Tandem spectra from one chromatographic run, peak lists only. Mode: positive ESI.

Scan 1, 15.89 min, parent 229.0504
116.049 (999); 144.044 (510); 89.035 (131); 86.003 (87); 117.054 (60); 145.049 (59); 129.992 (54); 134.058 (54)

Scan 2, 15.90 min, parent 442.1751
442.174 (999); 359.098 (350); 340.109 (242); 341.116 (82); 310.014 (55); 299.134 (48); 440.255 (48); 361.098 (47); 423.261 (41); 130.062 (41)

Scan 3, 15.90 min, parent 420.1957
336.137 (999); 291.117 (541); 113.077 (240); 91.052 (168); 401.307 (166); 104.012 (165); 319.127 (157); 369.247 (149); 141.065 (137); 337.147 (137)

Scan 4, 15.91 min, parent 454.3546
401.301 (999); 402.298 (464); 353.142 (279); 321.117 (233); 403.244 (165); 322.132 (164); 95.078 (154); 142.062 (143); 381.272 (130); 404.249 (122)

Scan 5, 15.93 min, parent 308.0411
308.040 (999); 106.996 (661); 279.085 (329); 105.032 (221); 290.050 (144); 289.059 (142); 305.969 (132); 280.078 (118); 273.944 (104); 272.945 (103)

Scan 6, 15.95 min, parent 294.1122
130.062 (999); 294.115 (808); 276.164 (711); 103.052 (518); 146.055 (429); 174.051 (229); 104.050 (207); 118.063 (200); 109.050 (179); 121.066 (155)

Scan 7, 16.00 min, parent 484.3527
482.188 (999); 429.291 (937); 482.272 (887); 320.085 (805); 379.226 (805); 285.137 (734); 95.062 (724); 305.103 (713); 292.089 (693); 333.116 (693)

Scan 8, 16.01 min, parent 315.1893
315.189 (999); 109.062 (406); 91.050 (193); 298.157 (173); 281.180 (165); 95.055 (154); 107.079 (140); 299.117 (118); 291.158 (97); 261.179 (87)

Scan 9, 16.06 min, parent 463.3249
446.291 (999); 447.281 (426); 461.186 (413); 339.215 (390); 130.064 (258); 445.298 (238); 108.089 (207); 428.285 (194); 91.049 (192); 340.212 (183)

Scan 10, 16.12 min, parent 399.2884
273.097 (999); 399.293 (602); 333.126 (468); 397.314 (371); 105.065 (318); 274.105 (313); 305.130 (282); 119.085 (199); 334.137 (197); 381.275 (195)

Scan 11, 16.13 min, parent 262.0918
126.036 (999); 262.094 (470); 99.022 (436); 113.029 (125); 115.050 (125); 131.066 (95); 91.056 (78); 128.044 (74); 260.094 (68); 109.105 (61)

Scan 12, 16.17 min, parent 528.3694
526.239 (999); 285.110 (654); 480.272 (549); 279.082 (508); 262.098 (444); 281.086 (444); 358.095 (438); 386.190 (438); 263.126 (391); 325.156 (391)

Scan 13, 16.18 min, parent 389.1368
389.135 (999); 91.050 (959); 271.093 (814); 194.068 (215); 120.078 (195); 130.064 (135); 92.052 (77); 272.103 (72); 273.102 (67); 121.007 (62)

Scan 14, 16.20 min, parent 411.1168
411.118 (999); 409.165 (29); 409.254 (24); 377.148 (24); 306.178 (23); 276.119 (22); 106.995 (21); 395.097 (20); 392.152 (20); 393.121 (20)

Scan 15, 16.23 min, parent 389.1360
91.050 (999); 271.094 (731); 389.134 (631); 194.069 (171); 120.080 (161); 273.083 (81); 107.989 (62); 272.095 (61); 121.012 (57); 92.052 (47)

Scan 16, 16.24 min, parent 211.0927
115.053 (999); 140.049 (243); 116.057 (125); 169.078 (76); 141.056 (56); 139.055 (54); 142.065 (52); 168.070 (50); 113.036 (41)

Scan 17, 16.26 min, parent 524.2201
492.191 (999); 400.149 (911); 316.120 (470); 522.256 (452); 460.167 (359); 486.271 (341); 397.264 (322); 493.190 (312); 504.277 (311); 317.121 (285)

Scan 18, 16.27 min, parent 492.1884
130.062 (999); 331.065 (557); 333.124 (515); 490.168 (509); 450.127 (502); 490.318 (497); 285.114 (442); 107.083 (436); 330.153 (436); 434.190 (400)

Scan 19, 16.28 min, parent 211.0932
115.054 (999); 140.050 (324); 116.055 (135); 169.077 (130); 141.055 (89); 168.069 (80); 142.063 (64); 139.054 (64); 211.093 (55); 167.063 (40)

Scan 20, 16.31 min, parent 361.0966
309.196 (999); 130.066 (680); 342.137 (624); 282.108 (479); 345.070 (472); 277.152 (451); 146.065 (423); 333.138 (416); 110.084 (409); 266.119 (402)

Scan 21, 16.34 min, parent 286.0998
286.099 (999); 268.078 (103); 284.082 (76); 115.053 (57); 267.081 (53); 130.063 (50); 257.089 (47); 256.099 (40); 268.266 (32); 277.092 (31)

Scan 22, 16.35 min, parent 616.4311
616.426 (999); 614.247 (723); 361.093 (679); 599.360 (472); 287.120 (349); 361.200 (341); 107.087 (320); 309.093 (320); 133.082 (316); 289.213 (312)

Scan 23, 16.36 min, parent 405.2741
388.277 (999); 389.136 (861); 353.244 (751); 371.247 (695); 403.208 (548); 335.233 (503); 369.267 (455); 351.244 (430); 274.120 (321); 386.203 (309)

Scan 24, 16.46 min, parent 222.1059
106.995 (999); 124.018 (181); 91.046 (131); 107.997 (131); 100.075 (121); 107.065 (121); 131.058 (105); 121.073 (102); 142.114 (97); 136.109 (94)

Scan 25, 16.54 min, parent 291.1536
130.064 (999); 103.052 (278); 131.067 (149); 259.122 (43)

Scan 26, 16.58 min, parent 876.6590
469.371 (999); 470.378 (929); 381.316 (724); 468.367 (679); 861.644 (598); 473.322 (486); 399.324 (454); 417.334 (418); 862.654 (388); 355.265 (375)

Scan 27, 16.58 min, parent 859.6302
397.309 (999); 355.258 (872); 399.324 (726); 398.322 (601); 417.330 (587); 356.265 (571); 381.320 (507); 109.098 (498); 373.278 (482); 453.337 (354)

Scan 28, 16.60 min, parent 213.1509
115.056 (999); 116.059 (329); 98.057 (214); 141.057 (174); 211.082 (136); 155.054 (130); 140.042 (127); 128.061 (103); 117.078 (93); 103.051 (84)

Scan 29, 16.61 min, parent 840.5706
432.281 (999); 431.275 (838); 433.305 (430); 434.319 (190); 415.315 (187); 285.183 (162); 435.182 (137); 355.260 (86); 434.214 (81); 416.318 (76)

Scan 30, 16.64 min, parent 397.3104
397.316 (999); 379.304 (721); 109.104 (551); 297.219 (290); 380.309 (252); 363.295 (215); 98.090 (211); 95.080 (197); 91.051 (171); 353.301 (162)

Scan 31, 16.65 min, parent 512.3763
355.267 (999); 373.268 (394); 356.265 (261); 495.347 (245); 105.067 (242); 371.259 (240); 374.272 (192); 327.195 (186); 95.075 (130); 431.286 (102)

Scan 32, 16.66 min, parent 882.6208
476.325 (999); 475.338 (861); 474.333 (639); 462.201 (343); 475.171 (318); 432.325 (305); 459.298 (301); 477.223 (284); 473.317 (272); 341.157 (251)

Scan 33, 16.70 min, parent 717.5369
355.261 (999); 373.279 (595); 426.312 (564); 307.184 (283); 291.148 (263); 273.218 (248); 374.285 (220); 255.202 (215); 427.324 (209); 326.256 (203)

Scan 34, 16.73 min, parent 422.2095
371.257 (999); 404.197 (546); 422.210 (470); 275.136 (216); 353.244 (202); 291.171 (187); 130.065 (172); 405.198 (155); 372.265 (111); 259.137 (94)

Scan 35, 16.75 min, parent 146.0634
113.035 (999); 91.048 (793); 99.867 (317); 118.064 (285); 112.014 (135); 113.987 (127)

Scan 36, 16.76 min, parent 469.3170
355.260 (999); 397.306 (818); 379.297 (694); 415.320 (553); 341.127 (329); 373.274 (303); 414.298 (238); 398.314 (218); 416.306 (192); 467.199 (180)

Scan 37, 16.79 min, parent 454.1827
382.273 (999); 91.052 (977); 341.140 (781); 105.067 (502); 403.245 (493); 267.089 (484); 416.312 (484); 103.054 (466); 452.258 (417); 337.236 (400)

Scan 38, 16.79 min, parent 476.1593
476.165 (999); 474.247 (118); 341.095 (70); 103.051 (57); 107.079 (53); 346.164 (51); 274.074 (50); 276.134 (47); 275.045 (46); 361.226 (46)

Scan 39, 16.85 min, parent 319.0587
317.176 (999); 300.204 (698); 276.145 (603); 102.089 (594); 110.056 (584); 116.125 (547); 289.706 (537); 265.171 (528); 131.064 (500); 134.023 (500)

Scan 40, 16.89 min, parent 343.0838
343.080 (999); 273.186 (89); 341.153 (68); 291.204 (60); 297.029 (58); 299.058 (57); 327.151 (53); 327.068 (52); 105.067 (50); 297.176 (49)

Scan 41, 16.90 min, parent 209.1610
115.055 (999); 140.052 (273); 139.052 (154); 98.055 (116); 95.053 (106); 117.059 (91); 114.094 (85); 127.065 (68); 122.072 (58); 130.074 (55)

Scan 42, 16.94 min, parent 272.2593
272.256 (999); 104.066 (204); 124.074 (66); 128.051 (57); 270.057 (54); 109.097 (53); 113.028 (46); 154.056 (46); 105.055 (42); 131.062 (42)

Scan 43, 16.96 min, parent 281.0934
255.090 (999); 140.048 (371); 254.095 (316); 249.066 (278); 250.072 (222); 128.047 (187); 130.112 (173); 110.078 (156); 99.066 (153); 95.083 (149)

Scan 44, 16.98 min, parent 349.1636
130.067 (999); 118.060 (246); 105.065 (211); 131.060 (181); 247.091 (152); 106.061 (151); 132.076 (143); 315.227 (142); 331.159 (132); 347.156 (127)

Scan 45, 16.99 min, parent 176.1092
115.057 (999); 100.066 (481); 91.048 (409); 142.072 (363); 126.042 (291); 116.046 (272); 92.091 (136); 133.938 (100)

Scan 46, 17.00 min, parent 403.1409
403.137 (999); 373.089 (252); 275.177 (203); 387.242 (179); 358.072 (127); 369.238 (119); 388.117 (106); 330.070 (98); 401.241 (91); 339.223 (81)

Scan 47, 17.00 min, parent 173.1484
116.109 (999); 100.074 (398); 102.086 (270); 129.067 (233); 126.046 (227); 146.052 (208); 129.967 (159); 103.897 (104); 130.078 (92)

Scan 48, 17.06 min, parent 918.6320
473.293 (999); 381.309 (928); 469.334 (757); 470.347 (642); 397.312 (628); 558.302 (578); 472.256 (535); 374.272 (500); 468.430 (485); 355.246 (471)

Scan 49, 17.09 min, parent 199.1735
115.045 (999); 97.027 (890); 95.080 (763); 122.057 (563); 119.043 (536); 121.083 (536); 107.067 (490); 134.065 (472); 123.110 (436); 104.064 (418)

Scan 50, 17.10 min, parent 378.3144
378.313 (999); 98.090 (71); 362.214 (52); 359.210 (46); 327.224 (43); 376.262 (43); 331.235 (36); 286.080 (33); 361.134 (33); 106.064 (32)

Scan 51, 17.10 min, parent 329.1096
311.093 (999); 277.210 (290); 327.169 (238); 123.090 (220); 275.195 (185); 109.096 (167); 103.045 (134); 117.074 (125); 107.044 (124); 293.209 (122)

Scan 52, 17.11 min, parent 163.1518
105.070 (999); 136.108 (223); 91.058 (141)

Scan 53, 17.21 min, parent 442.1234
144.044 (999); 271.092 (868); 324.085 (464); 91.049 (330); 308.134 (176); 427.262 (158); 281.109 (144); 409.261 (139); 440.127 (125); 116.046 (122)

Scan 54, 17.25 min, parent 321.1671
321.166 (999); 277.178 (221); 266.200 (65); 304.189 (62); 319.226 (52); 281.114 (36); 96.039 (35); 133.064 (34); 110.060 (34); 302.148 (33)

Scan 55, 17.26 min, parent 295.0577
116.049 (999); 144.045 (970); 117.055 (117); 130.057 (62); 121.040 (55); 103.056 (47); 106.997 (45); 89.036 (43); 282.059 (43); 171.143 (43)

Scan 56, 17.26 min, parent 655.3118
655.307 (999); 653.259 (100); 106.998 (97); 357.104 (66); 295.056 (57); 561.308 (56); 300.122 (54); 529.344 (49); 335.210 (45); 363.199 (44)

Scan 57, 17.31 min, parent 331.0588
275.073 (999); 91.051 (681); 277.227 (666); 275.201 (621); 259.201 (563); 106.995 (555); 297.203 (533); 285.174 (496); 313.163 (444); 100.068 (429)

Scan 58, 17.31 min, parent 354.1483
308.143 (999); 335.231 (729); 336.118 (684); 130.089 (552); 309.140 (532); 299.209 (513); 266.071 (480); 295.091 (473); 101.059 (434); 352.186 (434)

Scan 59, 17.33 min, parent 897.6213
450.322 (999); 451.321 (809); 414.297 (515); 415.304 (382); 432.313 (293); 416.303 (228); 452.330 (227); 449.297 (211); 339.269 (206); 448.309 (185)

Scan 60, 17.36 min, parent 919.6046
471.297 (999); 472.299 (891); 470.286 (857); 473.302 (454); 474.162 (145); 430.283 (135); 474.268 (125); 475.186 (122); 475.067 (105); 486.259 (97)

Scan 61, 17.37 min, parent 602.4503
585.423 (999); 430.293 (669); 466.148 (636); 470.270 (636); 374.156 (604); 291.220 (572); 411.299 (548); 584.197 (532); 361.223 (524); 443.291 (500)

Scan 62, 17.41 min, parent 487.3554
469.338 (999); 470.348 (227); 451.321 (112); 337.244 (98); 485.258 (81); 115.087 (70); 319.248 (57); 338.237 (55); 471.337 (52); 325.159 (50)

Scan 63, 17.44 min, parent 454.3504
383.295 (999); 399.288 (667); 401.302 (400); 400.287 (273); 384.295 (163); 105.065 (102); 381.287 (86); 363.272 (69); 365.285 (62); 402.309 (55)

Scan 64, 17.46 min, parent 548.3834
457.276 (999); 429.250 (427); 443.268 (343); 430.293 (285); 513.332 (269); 95.079 (254); 431.298 (245); 546.172 (214); 105.067 (211); 458.281 (207)

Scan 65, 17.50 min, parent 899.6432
457.290 (999); 470.281 (842); 430.289 (812); 448.304 (772); 452.327 (606); 466.339 (569); 431.292 (524); 465.334 (495); 449.302 (478); 458.297 (342)

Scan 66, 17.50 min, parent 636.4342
636.430 (999); 545.330 (481); 601.405 (188); 531.314 (187); 602.392 (185); 546.340 (130); 634.291 (96); 121.060 (72); 351.226 (67); 517.304 (61)

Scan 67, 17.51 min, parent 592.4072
592.415 (999); 457.289 (834); 557.364 (680); 501.316 (605); 502.303 (331); 558.361 (306); 575.372 (261); 589.240 (233); 292.095 (231); 138.089 (216)

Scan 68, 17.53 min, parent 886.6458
452.336 (999); 453.340 (599); 457.294 (481); 399.294 (459); 454.335 (329); 400.291 (198); 381.278 (187); 455.329 (98); 382.282 (85); 383.290 (84)

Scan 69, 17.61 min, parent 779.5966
337.253 (999); 355.272 (943); 372.295 (683); 319.238 (602); 354.276 (562); 452.335 (547); 399.284 (542); 412.286 (527); 130.061 (421); 291.153 (421)

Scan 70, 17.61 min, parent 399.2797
397.162 (999); 381.279 (413); 397.316 (252); 293.109 (224); 275.084 (217); 382.287 (176); 383.281 (170); 363.266 (161); 379.185 (154); 294.111 (150)

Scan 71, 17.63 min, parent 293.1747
293.176 (999); 131.069 (180); 130.066 (179); 91.051 (143); 103.066 (110); 117.075 (107); 143.045 (79); 144.081 (67); 275.092 (66); 94.069 (62)

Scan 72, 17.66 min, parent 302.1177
105.032 (999); 274.114 (809); 130.065 (792); 129.056 (377); 275.120 (349); 109.062 (266); 143.067 (263); 259.099 (249); 117.070 (245); 300.097 (211)

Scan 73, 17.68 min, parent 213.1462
122.083 (999); 121.076 (734); 115.053 (218); 107.060 (181); 95.055 (172); 94.062 (98); 123.084 (82); 96.068 (69); 141.058 (58)

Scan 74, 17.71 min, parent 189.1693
105.030 (999); 118.058 (381); 103.047 (342); 106.998 (302); 90.035 (289); 132.061 (250); 111.981 (230); 170.062 (191); 101.034 (177); 123.866 (112)

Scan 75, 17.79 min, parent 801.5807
412.282 (999); 413.285 (587); 414.288 (116)

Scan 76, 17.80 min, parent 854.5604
412.283 (999); 413.287 (940); 414.292 (181); 465.266 (134); 466.309 (128); 390.301 (90); 467.344 (73); 415.239 (49)

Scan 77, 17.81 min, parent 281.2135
95.083 (999); 255.095 (668); 254.082 (453); 253.085 (200); 93.065 (193); 91.048 (170); 256.101 (149); 108.082 (147); 96.085 (136); 109.096 (127)

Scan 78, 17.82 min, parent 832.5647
390.301 (999); 412.283 (751); 372.289 (722); 337.256 (545); 391.308 (445); 413.285 (375); 355.273 (318); 425.265 (286); 373.299 (282); 389.260 (236)

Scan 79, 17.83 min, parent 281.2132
95.082 (999); 255.091 (495); 107.083 (161); 263.188 (103); 91.054 (103); 253.070 (100); 254.086 (97); 129.070 (84); 105.064 (78); 93.063 (72)

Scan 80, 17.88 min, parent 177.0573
121.031 (999); 149.024 (705); 122.091 (384); 104.062 (375); 105.064 (339); 160.017 (285); 115.049 (214)

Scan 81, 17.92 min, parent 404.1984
259.147 (999); 404.198 (681); 260.149 (337); 130.067 (224); 360.166 (158); 146.056 (79); 158.065 (77); 132.064 (73); 372.276 (64); 337.258 (53)

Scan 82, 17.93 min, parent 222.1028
149.024 (999); 121.029 (468); 91.052 (206); 110.062 (150); 117.067 (79); 93.046 (69); 133.098 (55); 129.059 (51); 106.072 (50); 107.067 (47)

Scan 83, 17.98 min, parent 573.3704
573.368 (999); 456.310 (104); 410.307 (58); 531.347 (50); 411.308 (31); 98.093 (27); 457.309 (26); 532.345 (20); 396.294 (17); 571.279 (13)

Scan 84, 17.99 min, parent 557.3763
557.373 (999); 394.314 (305); 395.309 (136); 355.274 (65); 96.077 (37); 555.263 (30); 442.199 (28); 396.302 (26); 291.103 (26); 440.314 (26)

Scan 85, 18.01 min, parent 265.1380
130.063 (999); 103.053 (881); 104.048 (312); 106.064 (216); 148.079 (185); 115.046 (137); 102.041 (118); 109.085 (108); 105.071 (98); 150.052 (96)

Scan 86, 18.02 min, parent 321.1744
321.170 (999); 277.178 (222); 278.188 (46); 319.095 (39); 290.067 (37); 319.188 (36); 273.056 (29); 109.099 (26); 116.055 (26); 302.046 (26)

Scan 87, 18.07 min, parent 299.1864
105.076 (999); 97.057 (809); 107.075 (809); 130.061 (759); 131.083 (718); 280.046 (710); 297.040 (710); 297.141 (619); 106.070 (586); 263.171 (545)

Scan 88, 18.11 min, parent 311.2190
101.060 (999); 293.207 (763); 295.098 (754); 275.191 (672); 309.178 (590); 105.067 (554); 110.101 (436); 120.088 (418); 267.082 (418); 109.023 (409)

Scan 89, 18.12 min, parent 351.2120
317.211 (999); 334.136 (859); 321.110 (784); 130.063 (700); 299.192 (625); 275.188 (588); 109.089 (513); 297.182 (467); 315.242 (457); 139.086 (448)

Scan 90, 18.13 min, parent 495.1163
324.083 (999); 144.046 (491); 116.047 (173); 306.151 (138); 306.055 (107); 289.123 (102); 325.089 (101); 326.082 (100); 145.047 (85); 361.089 (77)

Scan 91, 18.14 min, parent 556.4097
556.403 (999); 539.281 (515); 554.222 (470); 441.334 (463); 540.276 (456); 291.211 (389); 523.291 (354); 541.320 (340); 118.067 (312); 405.290 (301)

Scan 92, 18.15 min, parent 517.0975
515.198 (999); 438.358 (924); 515.347 (700); 288.082 (540); 107.083 (465); 385.300 (449); 367.306 (438); 381.266 (433); 514.234 (417); 130.063 (395)

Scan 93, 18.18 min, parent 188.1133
95.078 (999); 104.061 (440); 186.228 (420); 113.092 (350); 117.059 (350); 126.035 (250); 145.081 (250); 88.964 (240); 94.981 (110); 89.040 (70)

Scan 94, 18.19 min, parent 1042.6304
1042.631 (999); 452.278 (105); 353.221 (100); 470.300 (84); 383.260 (83); 403.225 (76); 381.225 (73); 442.326 (62); 371.253 (59); 599.378 (59)

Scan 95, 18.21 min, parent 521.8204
520.181 (999); 270.081 (645); 330.128 (371); 519.322 (361); 379.180 (348); 519.171 (334); 326.110 (314); 308.121 (311); 467.279 (307); 452.302 (287)

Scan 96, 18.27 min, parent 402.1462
356.134 (999); 400.203 (885); 369.236 (803); 383.197 (740); 129.073 (575); 353.129 (519); 382.096 (493); 158.059 (430); 91.051 (373); 154.065 (373)

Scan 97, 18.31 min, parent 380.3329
380.331 (999); 98.094 (106); 378.315 (15); 364.292 (11); 99.096 (11); 107.083 (10); 362.263 (8); 117.066 (8); 105.068 (7); 133.091 (5)

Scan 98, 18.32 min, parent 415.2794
357.278 (999); 358.283 (322); 105.072 (190); 343.141 (118); 107.082 (113); 297.103 (104); 91.046 (103); 271.099 (95); 339.271 (81); 398.323 (80)

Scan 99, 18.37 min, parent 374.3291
374.325 (999); 255.228 (452); 357.278 (444); 343.077 (318); 339.269 (237); 358.111 (173); 372.215 (150); 256.230 (147); 358.279 (136); 109.099 (134)

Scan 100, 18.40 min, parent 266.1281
249.190 (999); 91.059 (786); 95.103 (706); 251.121 (666); 123.126 (599); 203.186 (573); 116.048 (559); 107.049 (546); 122.015 (533); 262.809 (533)

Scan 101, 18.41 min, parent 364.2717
362.143 (999); 115.065 (514); 349.160 (390); 132.050 (370); 316.235 (340); 347.176 (335); 346.107 (295); 105.024 (255); 346.166 (250); 105.075 (240)

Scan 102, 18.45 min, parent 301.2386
107.089 (999); 270.097 (861); 283.206 (762); 95.086 (752); 284.095 (752); 286.128 (534); 273.103 (524); 105.059 (504); 124.080 (504); 269.081 (504)

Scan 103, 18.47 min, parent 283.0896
283.087 (999); 255.095 (219); 256.097 (69); 254.083 (41); 253.074 (40); 121.078 (15); 257.103 (11); 98.977 (9)

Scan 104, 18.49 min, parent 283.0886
283.089 (999); 255.092 (262); 254.080 (69); 256.101 (68); 253.074 (36); 251.061 (11)

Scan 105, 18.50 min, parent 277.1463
121.029 (999); 149.024 (933); 140.047 (661); 107.077 (602); 91.049 (477); 95.086 (353); 86.100 (338); 234.096 (323); 143.071 (316); 97.006 (301)

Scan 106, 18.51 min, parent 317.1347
317.137 (999); 269.185 (579); 270.191 (114); 297.296 (75); 284.157 (65); 130.069 (61); 281.210 (52); 265.180 (49); 102.084 (44); 117.076 (41)

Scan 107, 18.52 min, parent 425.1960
130.064 (999); 296.143 (848); 371.251 (724); 389.274 (274); 91.051 (245); 423.251 (232); 355.261 (202); 407.278 (192); 133.099 (189); 294.092 (181)

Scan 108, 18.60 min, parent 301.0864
301.084 (999); 299.064 (91); 267.091 (72); 91.052 (48); 255.093 (47); 273.099 (41); 102.042 (40); 268.104 (38); 257.112 (29); 269.120 (28)

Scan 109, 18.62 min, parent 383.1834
381.335 (999); 380.329 (252); 99.097 (113); 349.252 (70); 91.053 (66); 367.240 (65); 339.120 (59); 322.092 (53); 95.090 (49); 294.139 (49)

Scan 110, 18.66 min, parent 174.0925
115.049 (999); 103.030 (400); 118.060 (346); 102.044 (341); 172.087 (331); 116.061 (273); 154.061 (210); 104.052 (200); 89.038 (185); 105.028 (180)

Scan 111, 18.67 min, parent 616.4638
616.456 (999); 599.438 (580); 333.195 (370); 614.360 (337); 291.222 (307); 284.089 (194); 597.199 (168); 441.141 (165); 280.104 (161); 329.159 (152)

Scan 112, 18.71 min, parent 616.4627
616.459 (999); 599.428 (422); 117.090 (406); 600.438 (321); 349.279 (261); 407.281 (211); 291.197 (202); 614.236 (200); 290.115 (163); 408.285 (142)

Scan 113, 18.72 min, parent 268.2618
105.067 (999); 207.090 (270); 118.065 (256); 103.057 (232); 130.965 (232); 117.070 (190); 248.088 (186); 122.092 (181); 209.160 (181); 106.996 (163)

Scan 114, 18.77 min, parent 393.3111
376.258 (999); 377.260 (686); 300.082 (246); 299.085 (171); 290.242 (168); 335.299 (145); 391.239 (145); 105.066 (137); 323.226 (129); 319.208 (112)

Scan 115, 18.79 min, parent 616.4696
599.434 (999); 616.467 (949); 117.092 (616); 291.214 (477); 349.259 (466); 600.432 (294); 309.218 (268); 601.448 (249); 425.314 (212); 614.221 (163)

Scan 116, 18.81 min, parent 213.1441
115.053 (999); 102.000 (459); 91.049 (433); 128.060 (349); 116.053 (294); 121.077 (289); 106.061 (286); 122.082 (274); 213.143 (266); 107.057 (263)

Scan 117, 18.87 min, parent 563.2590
563.266 (999); 353.144 (717); 291.115 (528); 354.151 (512); 303.106 (269); 561.379 (265); 335.146 (216); 289.179 (212); 450.215 (205); 261.089 (201)

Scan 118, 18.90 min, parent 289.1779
289.180 (999); 105.065 (256); 117.069 (212); 121.097 (165); 108.046 (162); 107.057 (155); 96.036 (125); 106.058 (118); 115.066 (113); 272.135 (103)

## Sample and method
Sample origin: Bacteria (unidentified marine isolate)
Mass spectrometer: micrOTOF-Q II
Sample: material: bacterial culture extract; extract: ethyl acetate; insecticidal activity class: C; medium: A1 liquid medium; method: C18 reverse phase, ESI positive, micrOTOF-Q II
Study: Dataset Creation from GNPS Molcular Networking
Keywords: Marine, Bacteria
Accession: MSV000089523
